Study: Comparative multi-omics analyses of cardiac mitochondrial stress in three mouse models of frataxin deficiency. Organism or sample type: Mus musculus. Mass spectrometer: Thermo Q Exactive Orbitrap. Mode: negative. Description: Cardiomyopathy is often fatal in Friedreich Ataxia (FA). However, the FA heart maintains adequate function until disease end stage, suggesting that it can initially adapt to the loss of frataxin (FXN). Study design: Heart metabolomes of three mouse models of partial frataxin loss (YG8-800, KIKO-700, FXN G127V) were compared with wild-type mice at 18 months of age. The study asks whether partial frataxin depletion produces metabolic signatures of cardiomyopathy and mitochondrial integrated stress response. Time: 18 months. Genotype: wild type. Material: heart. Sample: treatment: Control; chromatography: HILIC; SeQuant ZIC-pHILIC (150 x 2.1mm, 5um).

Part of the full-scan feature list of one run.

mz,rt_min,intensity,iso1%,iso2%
112.955,14.49,3.0e4,-,-
536.586,14.49,2.6e4,-,-
244.952,14.53,1.3e5,-,-
208.937,14.53,3.3e4,-,-
322.930,14.53,3.3e4,-,-
485.986,14.53,2.9e4,-,-
507.968,14.53,2.6e4,-,-
114.936,14.56,7.9e4,-,-
266.900,14.56,3.9e4,-,-
345.025,14.56,3.8e4,-,-
203.056,14.56,2.9e4,-,-
359.002,14.56,2.4e4,-,-
388.009,14.58,2.0e5,8,-
371.538,14.58,7.6e4,-,-
404.043,14.58,3.3e4,-,-
744.084,14.58,3.2e4,-,-
190.966,14.58,2.7e4,-,-
314.896,14.58,2.3e4,-,-
282.953,14.60,1.8e5,-,-
272.914,14.60,1.2e5,-,-
216.919,14.60,1.1e5,-,-
254.904,14.60,1.1e5,-,-
176.926,14.60,9.0e4,-,-
183.507,14.60,3.7e4,-,-
119.030,14.60,3.1e4,-,-
733.060,14.60,2.9e4,-,-
266.938,14.60,2.8e4,-,-
332.881,14.60,2.5e4,-,-
324.909,14.60,2.1e4,-,-
463.993,14.62,1.4e5,-,-
196.932,14.62,1.2e5,-,-
252.943,14.62,7.3e4,-,-
178.963,14.62,6.6e4,-,-
485.974,14.62,6.5e4,-,-
306.998,14.62,4.9e4,-,-
97.959,14.62,4.7e4,-,-
254.894,14.62,3.8e4,-,-
324.964,14.62,3.5e4,-,-
320.977,14.62,3.3e4,-,-
266.958,14.62,3.2e4,-,-
336.868,14.62,2.6e4,-,-
163.051,14.62,2.1e4,-,-
216.909,14.64,3.0e5,-,-
302.966,14.64,2.0e5,-,-
288.987,14.64,1.3e5,-,-
196.885,14.64,1.3e5,-,-
195.927,14.64,1.1e5,-,-
175.937,14.64,7.2e4,22,-
176.933,14.64,7.1e4,-,-
304.982,14.64,7.0e4,-,-
98.964,14.64,6.4e4,-,-
176.917,14.64,5.7e4,-,-
218.944,14.64,5.3e4,-,-
122.976,14.64,5.3e4,-,-
253.914,14.64,4.3e4,-,-
238.901,14.64,4.3e4,-,-
118.942,14.64,4.0e4,-,-
308.048,14.64,3.2e4,-,-
96.963,14.64,2.8e4,-,-
218.905,14.64,2.7e4,-,-
583.946,14.64,2.2e4,-,-
103.004,14.67,9.4e4,-,-
200.945,14.67,7.2e4,-,-
271.925,14.67,7.1e4,-,-
298.024,14.67,4.7e4,-,-
238.892,14.67,2.7e4,-,-
226.996,14.67,2.1e4,-,-
348.903,14.69,2.0e5,15,11
330.892,14.69,7.1e4,-,-
272.922,14.69,6.2e4,-,-
344.029,14.69,4.4e4,-,-
232.010,14.71,1.1e5,-,-
604.070,14.71,9.0e4,22,-
275.017,14.71,3.2e4,-,-
167.504,14.73,2.7e4,-,-
160.025,14.73,2.6e4,-,-
357.998,14.76,4.8e4,-,-
150.001,14.76,3.6e4,-,-
232.952,14.76,2.6e4,-,-
176.936,14.78,7.3e4,-,-
388.065,14.78,7.2e4,-,-
246.062,14.78,6.7e4,-,-
354.061,14.78,6.5e4,-,-
230.997,14.78,6.0e4,-,-
182.013,14.78,2.7e4,-,-
262.953,14.78,2.2e4,-,-
252.924,14.80,1.5e5,-,-
200.986,14.80,9.5e4,-,-
298.932,14.80,5.5e4,-,-
330.902,14.80,3.8e4,-,-
336.887,14.80,2.8e4,-,-
234.914,14.82,5.3e4,-,-
314.906,14.82,3.0e4,-,-
254.991,14.82,2.3e4,-,-
208.934,14.84,3.5e4,-,-
304.188,14.87,2.0e5,16,-
325.071,14.87,5.1e4,-,-
230.151,14.89,8.1e4,-,-
191.009,14.89,4.7e4,-,-
251.962,14.89,2.6e4,-,-
342.143,14.89,2.6e4,-,-
482.961,14.91,1.7e5,-,-
254.982,14.91,7.6e4,-,-
504.943,14.91,2.9e4,-,-
166.018,14.93,3.0e4,-,-
169.087,14.93,2.8e4,-,-
281.972,14.93,2.2e4,-,-
191.004,14.95,4.5e4,-,-
295.994,14.95,3.3e4,-,-
199.001,14.95,2.6e4,-,-
192.066,14.95,2.2e4,-,-
191.092,14.98,7.1e4,-,-
217.016,14.98,4.2e4,-,-
138.031,14.98,3.4e4,-,-
155.071,14.98,3.2e4,-,-
165.067,14.98,2.5e4,-,-
450.948,15.00,4.1e4,-,-
427.010,15.00,2.7e4,-,-
408.956,15.00,2.4e4,-,-
405.028,15.02,9.4e4,-,-
295.004,15.02,9.3e4,-,-
371.974,15.02,8.4e4,-,-
332.961,15.02,6.5e4,-,-
168.999,15.02,3.2e4,-,-
232.988,15.02,2.7e4,-,-
88.012,15.02,2.6e4,-,-
332.949,15.02,2.2e4,-,-
213.002,15.04,1.8e5,-,-
310.979,15.04,1.4e5,-,-
273.010,15.04,1.3e5,21,14
273.023,15.04,6.7e4,-,-
310.966,15.04,5.6e4,-,-
290.945,15.04,4.0e4,-,-
184.955,15.04,3.8e4,-,-
312.955,15.04,3.6e4,-,-
134.025,15.04,3.2e4,-,-
182.010,15.04,2.2e4,-,-
191.027,15.06,2.2e5,-,-
293.997,15.06,1.5e5,-,-
191.088,15.06,1.0e5,-,-
114.936,15.06,7.5e4,-,-
208.054,15.06,2.3e4,-,-
552.998,15.06,2.2e4,-,-
190.953,15.09,6.5e4,-,-
119.031,15.09,3.1e4,-,-
213.026,15.09,2.6e4,-,-
485.199,15.11,4.0e4,-,-
185.118,15.11,2.5e4,-,-
148.040,15.11,2.4e4,-,-
85.029,15.13,2.3e5,-,-
187.025,15.15,2.5e4,-,-
360.971,15.17,9.4e4,-,-
481.977,15.17,2.5e4,-,-
314.906,15.20,2.6e4,-,-
323.146,15.22,6.4e4,-,-
119.030,15.22,2.6e4,-,-
304.061,15.24,1.9e5,10,-
205.035,15.26,2.3e5,-,-
167.035,15.26,4.3e4,-,-
98.967,15.26,3.8e4,-,-
179.044,15.28,6.8e4,-,-
175.025,15.31,8.0e4,-,-
458.948,15.31,2.8e4,-,-
145.092,15.31,2.7e4,-,-
230.076,15.33,2.5e4,-,-
227.101,15.35,2.5e5,-,-
313.186,15.35,9.0e4,-,-
309.105,15.35,5.4e4,-,-
203.057,15.35,5.4e4,-,-
433.144,15.35,2.3e4,-,-
130.042,15.37,2.8e4,-,-
154.062,15.37,2.6e4,-,-
265.057,15.39,2.0e5,7,-
127.004,15.39,7.8e4,-,-
114.936,15.39,6.6e4,-,-
239.140,15.39,4.9e4,-,-
243.075,15.39,4.7e4,-,-
146.095,15.39,4.3e4,-,-
385.016,15.39,3.7e4,-,-
466.051,15.39,2.8e4,-,-
163.015,15.39,2.2e4,-,-
319.063,15.41,1.0e5,-,-
347.060,15.41,7.1e4,-,-
444.069,15.41,6.4e4,-,-
241.086,15.41,4.3e4,-,-
145.103,15.41,2.9e4,-,-
457.020,15.41,2.8e4,-,-
228.104,15.41,2.3e4,-,-
230.530,15.43,2.4e5,15,-
462.067,15.43,1.7e5,16,-
154.928,15.43,3.0e4,-,-
185.090,15.43,2.9e4,-,-
169.051,15.43,2.7e4,-,-
287.110,15.43,2.2e4,-,-
484.049,15.46,5.7e4,-,-
271.105,15.50,3.1e4,-,-
464.098,15.54,3.5e4,-,-
126.003,15.57,2.5e4,-,-
146.046,15.59,2.7e5,-,-
145.062,15.59,1.2e5,-,-
132.030,15.59,1.0e5,-,-
372.971,15.59,6.6e4,-,-
171.006,15.59,5.0e4,-,-
123.028,15.59,2.6e4,-,-
259.022,15.59,2.4e4,-,-
174.041,15.59,2.3e4,-,-
206.010,15.59,2.1e4,-,-
154.966,15.61,1.4e5,-,-
216.981,15.61,5.3e4,-,-
172.062,15.61,2.9e4,-,-
178.015,15.61,2.2e4,-,-
190.952,15.63,2.9e4,-,-
136.040,15.66,9.6e4,-,-
150.001,15.66,3.3e4,-,-
119.039,15.68,3.4e4,-,-
297.973,15.70,2.5e4,-,-
157.014,15.72,2.7e4,-,-
271.081,15.77,1.2e5,-,-
195.086,15.77,2.9e4,-,-
391.040,15.77,2.7e4,-,-
337.111,15.79,8.9e4,-,-
156.005,15.79,4.1e4,-,-
173.112,15.79,2.8e4,-,-
293.063,15.81,1.1e5,-,-
369.198,15.81,8.5e4,-,-
347.216,15.81,6.5e4,-,-
277.089,15.81,3.7e4,-,-
485.026,15.81,3.2e4,-,-
286.912,15.81,2.5e4,-,-
384.192,15.81,2.4e4,-,-
131.083,15.83,2.3e5,6,-
237.124,15.83,1.1e5,-,-
174.102,15.83,5.6e4,-,-
375.066,15.83,5.0e4,-,-
313.931,15.83,4.4e4,-,-
209.081,15.83,3.2e4,-,-
156.078,15.83,3.1e4,-,-
258.082,15.83,2.3e4,-,-
210.932,15.85,6.7e4,-,-
234.872,15.85,5.5e4,-,-
173.957,15.85,4.4e4,-,-
169.098,15.85,4.3e4,-,-
242.873,15.85,3.4e4,-,-
208.935,15.87,1.7e5,-,-
235.954,15.87,1.6e5,-,-
240.871,15.87,9.2e4,-,-
232.979,15.87,8.1e4,-,-
231.063,15.87,4.3e4,-,-
236.870,15.87,3.7e4,-,-
232.925,15.87,3.5e4,-,-
154.947,15.87,3.2e4,-,-
119.031,15.87,2.9e4,-,-
419.114,15.87,2.6e4,-,-
238.870,15.90,6.8e4,-,-
237.871,15.90,6.6e4,-,-
239.871,15.92,3.8e4,-,-
162.893,15.92,2.7e4,-,-
120.035,15.96,2.3e4,-,-
289.010,15.98,3.6e4,-,-
119.031,15.98,3.0e4,-,-
579.027,16.01,1.2e5,20,-
601.009,16.01,2.3e4,-,-
252.924,16.03,3.9e4,-,-
150.001,16.03,3.2e4,-,-
372.971,16.14,5.0e4,-,-
248.023,16.14,3.0e4,-,-
119.031,16.14,3.0e4,-,-
139.007,16.14,2.2e4,-,-
170.997,16.17,8.0e4,-,-
154.975,16.19,3.8e4,-,-
163.040,16.19,3.1e4,-,-
114.936,16.23,5.8e4,-,-
521.983,16.23,2.1e4,-,-
149.024,16.28,3.4e4,-,-
272.894,16.28,2.7e4,-,-
430.873,16.32,3.4e4,-,-
184.938,16.35,2.2e4,-,-
171.030,16.37,2.8e4,-,-
406.902,16.39,1.5e5,23,-
408.890,16.44,4.3e4,-,-
194.896,16.44,2.5e4,-,-
312.903,16.44,2.2e4,-,-
350.861,16.46,7.7e4,-,-
328.925,16.48,1.7e5,-,-
196.895,16.48,4.9e4,-,-
150.001,16.48,3.0e4,-,-
294.831,16.48,2.5e4,-,-
122.025,16.50,2.3e5,-,-
250.948,16.50,6.8e4,-,-
270.889,16.50,4.3e4,-,-
194.915,16.50,3.3e4,-,-
216.854,16.53,7.2e4,-,-
194.913,16.53,2.6e4,-,-
196.903,16.55,1.9e5,-,-
121.031,16.55,6.9e4,-,-
351.860,16.55,2.5e4,-,-
141.011,16.55,2.5e4,-,-
192.911,16.57,2.3e5,-,-
273.883,16.57,1.7e5,-,-
136.892,16.57,1.1e5,-,-
274.881,16.57,7.1e4,-,-
196.910,16.59,5.8e4,-,-
197.903,16.59,2.9e4,-,-
452.939,16.61,4.2e4,-,-
488.906,16.61,3.1e4,-,-
334.969,16.61,2.5e4,-,-
352.105,16.64,4.6e4,-,-
329.925,16.64,2.7e4,-,-
135.895,16.68,4.0e4,-,-
394.906,16.68,2.9e4,-,-
119.031,16.68,2.7e4,-,-
534.887,16.70,2.5e4,-,-
260.976,16.73,1.1e5,-,-
434.928,16.75,4.3e4,-,-
196.984,16.77,3.6e4,-,-
194.899,16.77,2.8e4,-,-
145.087,16.77,2.2e4,-,-
123.045,16.77,2.1e4,-,-
119.031,16.84,3.7e4,-,-
150.001,16.88,3.0e4,-,-
116.934,16.91,3.2e4,-,-
149.061,16.91,2.7e4,-,-
174.955,16.93,3.4e4,-,-
94.981,16.95,1.3e5,-,-
118.918,16.95,4.5e4,-,-
291.027,17.02,3.3e4,-,-
118.933,17.09,2.2e4,-,-
116.934,17.11,2.8e4,-,-
76.012,17.11,2.4e4,-,-
114.934,17.15,1.1e5,-,-
119.031,17.15,2.8e4,-,-
194.915,17.15,2.5e4,-,-
92.034,17.18,2.5e4,-,-
342.979,17.18,2.1e4,-,-
118.927,17.20,6.4e4,-,-
345.016,17.20,6.2e4,-,-
117.929,17.22,2.5e5,-,-
122.025,17.24,1.9e5,-,-
364.961,17.24,7.0e4,-,-
150.001,17.24,2.7e4,-,-
200.961,17.24,2.5e4,-,-
352.946,17.24,2.2e4,-,-
282.958,17.27,1.0e5,-,-
446.964,17.27,3.7e4,-,-
410.987,17.27,3.5e4,-,-
150.020,17.31,5.2e4,-,-
246.981,17.35,1.2e5,-,-
119.030,17.35,3.0e4,-,-
328.984,17.38,6.5e4,-,-
388.892,17.38,3.9e4,-,-
177.034,17.38,2.9e4,-,-
181.009,17.40,1.3e5,-,-
122.025,17.44,2.1e5,-,-
109.029,17.44,3.5e4,-,-
172.970,17.44,2.6e4,-,-
116.972,17.47,1.1e5,-,-
368.977,17.47,2.9e4,-,-
223.029,17.49,2.4e4,-,-
150.001,17.51,2.4e4,-,-
142.020,17.56,2.6e5,-,-
141.011,17.56,4.7e4,-,-
177.032,17.56,4.1e4,-,-
119.031,17.56,3.3e4,-,-
119.031,17.60,2.8e4,-,-
142.996,17.62,5.2e4,-,-
286.974,17.62,4.5e4,-,-
150.001,17.62,2.7e4,-,-
112.937,17.65,5.6e4,-,-
119.039,17.65,3.0e4,-,-
224.023,17.65,2.5e4,-,-
214.981,17.67,7.2e4,-,-
469.029,17.67,3.9e4,-,-
125.044,17.67,2.6e4,-,-
143.991,17.69,9.4e4,-,-
204.971,17.69,6.5e4,-,-
264.039,17.69,2.2e4,-,-
222.028,17.71,1.0e5,-,-
256.992,17.78,1.2e5,-,-
263.035,17.80,1.8e5,-,-
261.017,17.80,4.3e4,-,-
292.958,17.83,8.3e4,-,-
127.001,17.83,3.6e4,-,-
219.007,17.83,2.4e4,-,-
438.900,17.83,2.2e4,-,-
263.013,17.85,8.8e4,-,-
296.984,17.85,2.3e4,-,-
299.002,17.87,3.8e4,-,-
374.961,17.87,3.5e4,-,-
122.025,17.89,2.3e5,-,-
137.004,17.89,2.2e5,-,-
168.005,17.92,4.7e4,-,-
141.012,17.92,4.2e4,-,-
516.931,17.92,3.1e4,-,-
305.023,17.94,1.5e5,-,-
416.972,17.94,2.6e4,-,-
387.026,17.96,8.0e4,-,-
118.970,17.96,3.8e4,-,-
146.966,17.99,2.9e5,-,-
223.020,17.99,2.8e5,-,-
143.021,17.99,5.4e4,-,-
